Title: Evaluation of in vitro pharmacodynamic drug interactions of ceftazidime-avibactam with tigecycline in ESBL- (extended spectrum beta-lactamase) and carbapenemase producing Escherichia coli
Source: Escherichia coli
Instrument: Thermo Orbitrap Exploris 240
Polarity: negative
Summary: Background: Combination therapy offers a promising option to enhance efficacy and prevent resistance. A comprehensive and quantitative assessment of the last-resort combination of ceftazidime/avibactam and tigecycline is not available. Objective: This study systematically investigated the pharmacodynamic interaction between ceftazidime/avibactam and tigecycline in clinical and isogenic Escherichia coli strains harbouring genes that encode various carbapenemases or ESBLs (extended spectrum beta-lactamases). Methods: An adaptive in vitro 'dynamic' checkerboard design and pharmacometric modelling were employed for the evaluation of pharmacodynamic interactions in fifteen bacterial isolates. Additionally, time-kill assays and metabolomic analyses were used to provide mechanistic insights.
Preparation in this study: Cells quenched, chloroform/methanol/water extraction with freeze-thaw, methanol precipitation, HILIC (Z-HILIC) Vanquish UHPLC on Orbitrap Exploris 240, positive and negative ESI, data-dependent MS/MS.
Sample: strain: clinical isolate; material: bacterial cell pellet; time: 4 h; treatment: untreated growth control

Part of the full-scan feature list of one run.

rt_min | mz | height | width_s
8.97 | 117.2585 | 2.6e5 | 6
8.97 | 252.0467 | 1.6e5 | 6
8.98 | 420.0605 | 1.3e6 | 6
8.98 | 502.0632 | 1.1e6 | 6
8.98 | 170.0437 | 9.1e5 | 7
8.98 | 416.0533 | 4.7e5 | 6
8.98 | 498.0560 | 4.5e5 | 6
8.98 | 580.0591 | 3.9e5 | 6
8.98 | 334.0499 | 3.7e5 | 5
8.98 | 656.9965 | 2.1e5 | 18
8.98 | 222.9759 | 1.7e5 | 6
8.99 | 338.0571 | 8.3e5 | 7
8.99 | 584.0659 | 6.5e5 | 6
8.99 | 256.0539 | 5.4e5 | 6
8.99 | 850.0234 | 2.7e5 | 7
8.99 | 568.0100 | 2.4e5 | 6
9.00 | 140.9945 | 1.7e6 | 7
9.00 | 469.0517 | 4.7e5 | 5
9.00 | 141.0263 | 2.5e5 | 10
9.00 | 662.0613 | 2.5e5 | 3
9.00 | 223.0145 | 2.5e5 | 6
9.00 | 155.0328 | 1.9e5 | 4
9.00 | 463.0126 | 1.9e5 | 7
9.01 | 666.0688 | 6.1e5 | 5
9.01 | 88.0405 | 5.5e5 | 9
9.01 | 748.0715 | 3.5e5 | 8
9.01 | 143.0239 | 1.8e5 | 5
9.01 | 785.0162 | 1.3e5 | 9
9.02 | 539.0215 | 1.3e5 | 4
9.02 | 821.0025 | 9.8e4 | 14
9.03 | 141.0138 | 1.7e6 | 9
9.03 | 92.0476 | 1.6e6 | 11
9.03 | 141.0403 | 1.6e6 | 11
9.03 | 727.0187 | 2.7e5 | 10
9.03 | 282.9757 | 1.9e5 | 11
9.03 | 223.0663 | 1.5e5 | 7
9.03 | 813.0153 | 9.5e4 | 7
9.04 | 141.0210 | 2.0e6 | 9
9.04 | 427.0191 | 2.8e5 | 13
9.04 | 269.2125 | 1.8e5 | 123
9.05 | 649.0091 | 5.1e5 | 22
9.05 | 76.2566 | 1.8e5 | 5
9.05 | 529.0378 | 1.2e5 | 8
9.05 | 297.2437 | 9.5e4 | 94
9.06 | 143.9916 | 1.1e6 | 22
9.06 | 196.9945 | 4.6e5 | 7
9.06 | 141.0239 | 3.9e5 | 4
9.06 | 731.0119 | 3.2e5 | 6
9.06 | 569.0928 | 2.8e5 | 4
9.06 | 404.0040 | 1.3e5 | 4
9.07 | 241.0808 | 2.0e6 | 6
9.07 | 159.0777 | 1.8e6 | 6
9.07 | 61.9884 | 1.6e6 | 8
9.07 | 323.0840 | 6.9e5 | 5
9.07 | 320.9973 | 4.6e5 | 26
9.07 | 405.0874 | 4.4e5 | 6
9.07 | 390.0013 | 3.4e5 | 23
9.07 | 345.0160 | 3.0e5 | 11
9.07 | 509.0217 | 2.4e5 | 12
9.07 | 386.9199 | 1.5e5 | 8
9.07 | 552.9911 | 1.4e5 | 7
9.08 | 487.0901 | 4.3e5 | 4
9.08 | 492.9907 | 1.6e5 | 11
9.08 | 410.9879 | 1.3e5 | 7
9.08 | 733.0988 | 9.8e4 | 4
9.08 | 761.0121 | 8.9e4 | 4
9.08 | 115.0402 | 8.6e4 | 14
9.08 | 784.0291 | 7.4e4 | 4
9.09 | 244.0553 | 2.6e5 | 6
9.09 | 472.0040 | 2.1e5 | 14
9.09 | 119.0730 | 1.0e5 | 74
9.10 | 634.9937 | 8.8e4 | 8
9.11 | 61.9884 | 1.6e6 | 4
9.11 | 141.0405 | 7.9e5 | 6
9.11 | 738.9996 | 2.1e5 | 10
9.11 | 137.1047 | 2.0e5 | 67
9.11 | 304.1314 | 1.4e5 | 4
9.11 | 381.0101 | 1.4e5 | 21
9.11 | 610.9881 | 8.4e4 | 6
9.12 | 121.0887 | 1.5e5 | 86
9.12 | 449.0740 | 9.5e4 | 9
9.13 | 614.0827 | 4.0e5 | 9
9.13 | 778.0885 | 1.4e5 | 10
9.15 | 696.0856 | 2.4e5 | 9
9.15 | 206.0388 | 1.1e5 | 9
9.16 | 207.0422 | 1.8e6 | 12
9.16 | 267.1182 | 1.2e6 | 6
9.16 | 450.0773 | 1.1e6 | 9
9.16 | 532.0801 | 7.2e5 | 10
9.16 | 73.0296 | 3.6e5 | 28
9.16 | 203.0644 | 3.2e5 | 11
9.16 | 354.0586 | 1.7e5 | 15
9.16 | 436.0617 | 1.6e5 | 14
9.16 | 518.0645 | 1.3e5 | 15
9.16 | 600.0674 | 9.6e4 | 11
9.16 | 367.0709 | 8.2e4 | 4
9.16 | 513.1274 | 7.7e4 | 4
9.16 | 285.0675 | 7.6e4 | 7
9.17 | 368.0744 | 1.2e6 | 9
9.17 | 286.0708 | 1.0e6 | 9
9.17 | 121.0612 | 2.6e5 | 10
9.17 | 266.1148 | 2.1e5 | 5
9.17 | 155.0328 | 7.5e4 | 6
9.18 | 190.0521 | 2.6e5 | 20
9.18 | 180.0233 | 1.2e5 | 13
9.19 | 76.0316 | 2.7e5 | 15
9.19 | 466.0512 | 7.6e4 | 9
9.21 | 61.9884 | 1.4e6 | 4
9.21 | 170.0921 | 1.3e5 | 133
9.22 | 85.0296 | 2.0e5 | 7
9.26 | 61.9884 | 2.0e6 | 5
9.26 | 702.5076 | 9.1e4 | 14
9.27 | 141.0398 | 3.9e5 | 3
9.27 | 222.0306 | 2.8e5 | 13
9.27 | 352.2137 | 2.3e5 | 20
9.27 | 367.0893 | 2.2e5 | 7
9.27 | 253.1448 | 9.8e4 | 10
9.27 | 235.1216 | 8.8e4 | 12
9.27 | 201.0205 | 7.4e4 | 8
9.28 | 179.0384 | 5.2e5 | 31
9.28 | 307.0678 | 3.3e5 | 7
9.28 | 294.1794 | 1.2e5 | 9
9.28 | 167.0329 | 1.1e5 | 6
9.28 | 448.1504 | 1.1e5 | 6
9.28 | 453.1261 | 8.5e4 | 7
9.29 | 85.0296 | 4.1e5 | 8
9.29 | 141.0409 | 2.8e5 | 4
9.29 | 303.0342 | 1.8e5 | 9
9.29 | 234.9761 | 1.3e5 | 42
9.29 | 266.0745 | 1.1e5 | 14
9.29 | 380.1244 | 8.0e4 | 14
9.30 | 140.9947 | 3.2e5 | 7
9.30 | 203.0234 | 8.3e4 | 45
9.32 | 114.0562 | 9.6e4 | 122
9.33 | 119.0172 | 6.7e5 | 24
9.33 | 493.0850 | 9.6e4 | 9
9.35 | 323.0448 | 3.5e5 | 12
9.35 | 425.0590 | 8.5e4 | 11
9.37 | 61.9884 | 2.0e6 | 6
9.38 | 141.0399 | 2.8e5 | 6
9.39 | 119.0172 | 5.6e5 | 12
9.40 | 143.9916 | 7.2e5 | 8
9.42 | 83.0252 | 4.3e5 | 16
9.43 | 201.0258 | 5.3e5 | 143
9.45 | 61.0182 | 2.1e6 | 4
9.45 | 156.9911 | 8.2e5 | 24
9.45 | 217.0033 | 4.9e5 | 141
9.45 | 158.9393 | 3.1e5 | 24
9.45 | 141.0207 | 3.0e5 | 11
9.45 | 141.0408 | 2.0e5 | 9
9.46 | 129.9760 | 2.0e5 | 16
9.47 | 140.9929 | 7.9e4 | 3
9.48 | 274.0684 | 1.0e5 | 7
9.49 | 251.0594 | 9.5e4 | 15
9.50 | 61.0184 | 2.0e6 | 2
9.50 | 247.0574 | 7.5e4 | 7
9.51 | 127.0015 | 2.1e6 | 6
9.52 | 61.0182 | 2.1e6 | 7
9.52 | 83.0252 | 5.4e5 | 10
9.55 | 141.0408 | 1.3e5 | 6
9.57 | 73.0296 | 3.9e5 | 17
9.58 | 156.9911 | 8.0e5 | 7
9.58 | 140.9948 | 1.5e5 | 4
9.59 | 143.9916 | 3.7e5 | 12
9.63 | 127.0015 | 1.7e6 | 9
9.64 | 61.0182 | 2.0e6 | 4
9.64 | 134.0475 | 8.9e4 | 90
9.67 | 61.0182 | 2.1e6 | 3
9.67 | 89.0245 | 3.7e5 | 5
9.67 | 155.0020 | 3.2e5 | 51
9.67 | 146.9690 | 9.2e4 | 4
9.70 | 73.0296 | 3.7e5 | 5
9.70 | 85.9997 | 7.8e4 | 138
9.71 | 61.0182 | 1.9e6 | 6
9.71 | 83.0252 | 4.2e5 | 2
9.71 | 89.0245 | 3.5e5 | 2
9.72 | 61.0182 | 2.1e6 | 4
9.73 | 132.8681 | 3.2e5 | 26
9.73 | 121.9443 | 8.1e4 | 38
9.75 | 77.0286 | 9.5e5 | 3
9.76 | 61.0182 | 2.0e6 | 4
9.77 | 180.9238 | 1.2e5 | 56
9.77 | 140.9946 | 1.2e5 | 5
9.77 | 388.0746 | 8.6e4 | 25
9.78 | 293.0288 | 9.9e4 | 25
9.79 | 77.0286 | 1.8e6 | 3
9.79 | 159.0318 | 3.5e5 | 4
9.79 | 172.9582 | 2.9e5 | 112
9.79 | 162.0063 | 1.9e5 | 6
9.79 | 455.0980 | 1.2e5 | 9
9.79 | 323.0381 | 8.9e4 | 6
9.79 | 74.0249 | 8.5e4 | 8
9.80 | 116.9727 | 1.5e5 | 13
9.81 | 83.0252 | 4.9e5 | 19
9.81 | 320.0478 | 1.2e5 | 27
9.81 | 60.0196 | 8.9e4 | 6
9.82 | 119.9472 | 2.5e5 | 39
9.84 | 61.0182 | 2.0e6 | 4
9.86 | 61.0182 | 1.9e6 | 2
9.86 | 136.8635 | 8.6e4 | 21
